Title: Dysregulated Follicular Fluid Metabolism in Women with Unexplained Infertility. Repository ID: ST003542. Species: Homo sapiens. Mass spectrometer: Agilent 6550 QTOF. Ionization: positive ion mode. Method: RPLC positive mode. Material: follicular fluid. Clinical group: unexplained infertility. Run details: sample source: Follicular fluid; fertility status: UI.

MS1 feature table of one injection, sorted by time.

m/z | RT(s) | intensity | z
126.0651 | 78 | 1.2e3 | -
280.1368 | 78 | 7.8e2 | -
189.9708 | 78 | 5.9e2 | -
328.1380 | 78 | 5.7e2 | -
243.0524 | 78 | 4.7e2 | -
125.9856 | 78 | 4.4e2 | -
396.1601 | 81 | 1.8e3 | -
398.1351 | 81 | 8.7e2 | -
211.0555 | 81 | 4.0e2 | -
152.0214 | 84 | 3.9e3 | -
148.9439 | 84 | 2.2e3 | -
249.1058 | 84 | 2.0e3 | -
106.0854 | 84 | 1.6e3 | -
145.0324 | 84 | 7.4e2 | -
310.1270 | 84 | 6.0e2 | -
154.0257 | 87 | 3.4e3 | -
276.1430 | 87 | 2.2e3 | -
158.9726 | 87 | 1.7e3 | -
160.0358 | 87 | 1.3e3 | -
294.1529 | 87 | 1.3e3 | -
171.1478 | 87 | 1.1e3 | -
278.1220 | 87 | 8.3e2 | -
172.9884 | 87 | 5.2e2 | -
189.9909 | 87 | 5.2e2 | -
250.0902 | 87 | 5.2e2 | -
161.0372 | 87 | 5.1e2 | -
256.2610 | 87 | 3.4e2 | -
167.0545 | 87 | 3.1e2 | -
188.1748 | 91 | 5.2e3 | -
104.0699 | 91 | 3.5e3 | -
210.0493 | 91 | 2.0e3 | -
131.0498 | 91 | 1.8e3 | -
149.0590 | 91 | 1.7e3 | -
119.1052 | 91 | 1.7e3 | -
102.0472 | 91 | 1.4e3 | -
260.1119 | 91 | 1.2e3 | -
149.0436 | 91 | 1.1e3 | -
114.9835 | 91 | 8.9e2 | -
257.1116 | 91 | 8.4e2 | -
370.3520 | 91 | 3.2e2 | -
143.0798 | 93 | 4.4e3 | -
138.0904 | 93 | 4.3e3 | -
131.1171 | 93 | 2.5e3 | -
180.0869 | 93 | 2.3e3 | -
298.0953 | 93 | 2.3e3 | -
143.0678 | 93 | 2.2e3 | -
162.0568 | 93 | 1.5e3 | -
122.0589 | 93 | 1.4e3 | -
134.1168 | 93 | 1.1e3 | -
201.0711 | 93 | 7.9e2 | -
312.1301 | 93 | 7.4e2 | -
174.1116 | 93 | 6.2e2 | -
215.0531 | 93 | 6.1e2 | -
187.0606 | 93 | 5.3e2 | -
197.0781 | 93 | 5.2e2 | -
199.1151 | 93 | 5.0e2 | -
137.1317 | 93 | 3.3e2 | -
105.0330 | 96 | 3.0e3 | -
118.0648 | 96 | 3.0e3 | -
186.1110 | 96 | 2.7e3 | -
108.0670 | 96 | 1.5e3 | -
125.0694 | 96 | 1.1e3 | -
159.0902 | 96 | 1.1e3 | -
176.0715 | 96 | 9.3e2 | -
265.1165 | 96 | 8.8e2 | -
203.0870 | 96 | 7.3e2 | -
248.1117 | 96 | 6.8e2 | -
247.1062 | 96 | 6.6e2 | -
101.0591 | 96 | 5.1e2 | -
202.1786 | 96 | 4.9e2 | -
202.0456 | 96 | 4.9e2 | -
165.0653 | 96 | 4.3e2 | -
175.1432 | 99 | 5.0e3 | -
146.0594 | 99 | 2.8e3 | -
296.1335 | 99 | 2.5e3 | 1
235.2004 | 99 | 1.9e3 | -
157.0460 | 99 | 1.9e3 | -
209.0899 | 99 | 1.7e3 | -
192.0643 | 99 | 1.3e3 | -
180.0641 | 99 | 1.1e3 | -
160.0515 | 99 | 8.4e2 | -
141.9581 | 99 | 6.4e2 | -
161.0602 | 99 | 6.3e2 | -
142.0865 | 99 | 5.6e2 | -
160.1317 | 99 | 4.9e2 | -
184.0961 | 99 | 4.6e2 | -
145.1016 | 99 | 4.5e2 | -
125.0230 | 99 | 4.3e2 | -
219.1331 | 99 | 4.2e2 | -
194.9630 | 99 | 3.8e2 | -
202.1056 | 99 | 2.9e2 | -
147.0447 | 100 | 1.7e3 | -
178.0622 | 100 | 1.2e3 | -
120.9599 | 100 | 1.2e3 | -
211.1052 | 100 | 1.2e3 | -
131.9290 | 100 | 1.0e3 | -
156.1012 | 100 | 8.4e2 | -
155.1068 | 100 | 4.5e2 | -
146.9935 | 100 | 4.0e2 | -
218.0209 | 100 | 3.6e2 | -
102.0909 | 101 | 7.5e3 | -
103.0384 | 101 | 3.0e3 | -
164.9195 | 101 | 1.5e3 | -
199.0003 | 101 | 1.4e3 | -
158.1166 | 101 | 9.6e2 | -
230.0954 | 101 | 8.5e2 | -
240.0875 | 101 | 5.6e2 | -
155.0800 | 103 | 1.3e3 | -
117.0555 | 103 | 1.0e3 | -
176.1461 | 103 | 5.7e2 | -
213.1186 | 103 | 5.7e2 | -
207.0794 | 103 | 4.3e2 | -
148.0419 | 106 | 3.8e3 | -
231.0824 | 106 | 2.1e3 | -
176.1256 | 106 | 6.6e2 | -
215.0885 | 106 | 6.5e2 | -
168.0705 | 106 | 5.3e2 | -
161.0386 | 106 | 4.1e2 | -
255.1056 | 106 | 4.0e2 | -
191.0825 | 106 | 3.4e2 | -
183.1104 | 108 | 1.8e3 | -
125.0954 | 108 | 1.1e3 | -
128.0696 | 108 | 8.1e2 | -
143.1055 | 108 | 7.5e2 | -
141.0646 | 108 | 6.6e2 | -
207.1365 | 108 | 6.4e2 | -
200.1264 | 108 | 6.4e2 | -
243.1308 | 108 | 6.3e2 | -
174.0540 | 108 | 6.2e2 | -
168.1006 | 108 | 5.8e2 | -
108.0473 | 108 | 5.6e2 | -
218.1517 | 108 | 5.4e2 | -
283.1388 | 108 | 4.9e2 | -
143.0367 | 108 | 4.5e2 | -
203.1488 | 111 | 6.7e3 | 1
235.1174 | 111 | 3.7e3 | 1
157.0956 | 111 | 1.9e3 | -
137.0680 | 111 | 1.6e3 | -
199.1063 | 111 | 1.4e3 | -
185.0293 | 111 | 8.5e2 | -
146.0906 | 111 | 7.1e2 | -
100.1118 | 111 | 6.2e2 | -
197.0310 | 111 | 5.9e2 | -
383.3278 | 111 | 5.3e2 | -
289.2470 | 111 | 4.9e2 | -
257.0592 | 111 | 3.9e2 | -
142.9820 | 111 | 3.8e2 | -
156.1373 | 111 | 2.9e2 | -
113.1065 | 113 | 2.6e3 | -
119.0278 | 113 | 2.0e3 | -
198.1221 | 113 | 6.7e2 | -
189.1252 | 113 | 6.2e2 | -
154.1314 | 113 | 5.5e2 | -
150.0565 | 113 | 5.3e2 | -
171.1109 | 113 | 4.0e2 | -
126.0953 | 113 | 3.1e2 | -
192.1219 | 115 | 6.9e2 | -
102.0540 | 115 | 6.5e2 | -
209.1263 | 115 | 4.2e2 | -
208.1530 | 117 | 3.0e3 | -
140.0676 | 117 | 1.6e3 | -
174.1210 | 117 | 9.5e2 | -
235.0939 | 117 | 4.7e2 | -
199.9994 | 117 | 3.7e2 | -
140.1424 | 117 | 3.5e2 | -
187.0648 | 120 | 5.6e2 | -
218.1735 | 120 | 5.5e2 | -
184.0721 | 122 | 7.7e2 | -
151.0379 | 122 | 4.2e2 | -
125.9858 | 122 | 4.2e2 | -
218.0219 | 122 | 3.8e2 | -
280.0900 | 124 | 7.0e2 | -
336.0854 | 124 | 6.0e2 | -
346.9949 | 124 | 4.7e2 | -
133.9277 | 124 | 3.9e2 | -
258.1686 | 125 | 5.4e3 | 1
148.1133 | 125 | 1.2e3 | -
129.1015 | 125 | 1.0e3 | -
115.0745 | 125 | 5.6e2 | -
305.2089 | 127 | 6.3e2 | -
217.0138 | 127 | 3.0e2 | -
478.6156 | 127 | 2.6e2 | -
112.0794 | 130 | 6.9e2 | -
143.1057 | 130 | 5.6e2 | -
236.1480 | 131 | 2.1e3 | 1
110.0697 | 131 | 1.6e3 | -
130.0625 | 131 | 1.5e3 | -
149.0409 | 131 | 7.5e2 | -
170.0907 | 131 | 7.1e2 | -
257.0418 | 131 | 6.9e2 | -
211.1310 | 131 | 6.3e2 | -
195.0356 | 131 | 5.9e2 | -
172.0961 | 131 | 5.7e2 | -
197.1170 | 131 | 4.4e2 | -
238.0693 | 131 | 3.8e2 | -
323.0931 | 131 | 2.7e2 | -
183.1092 | 132 | 8.7e2 | -
172.0596 | 132 | 6.8e2 | -
245.1843 | 132 | 6.2e2 | -
193.0843 | 132 | 6.1e2 | -
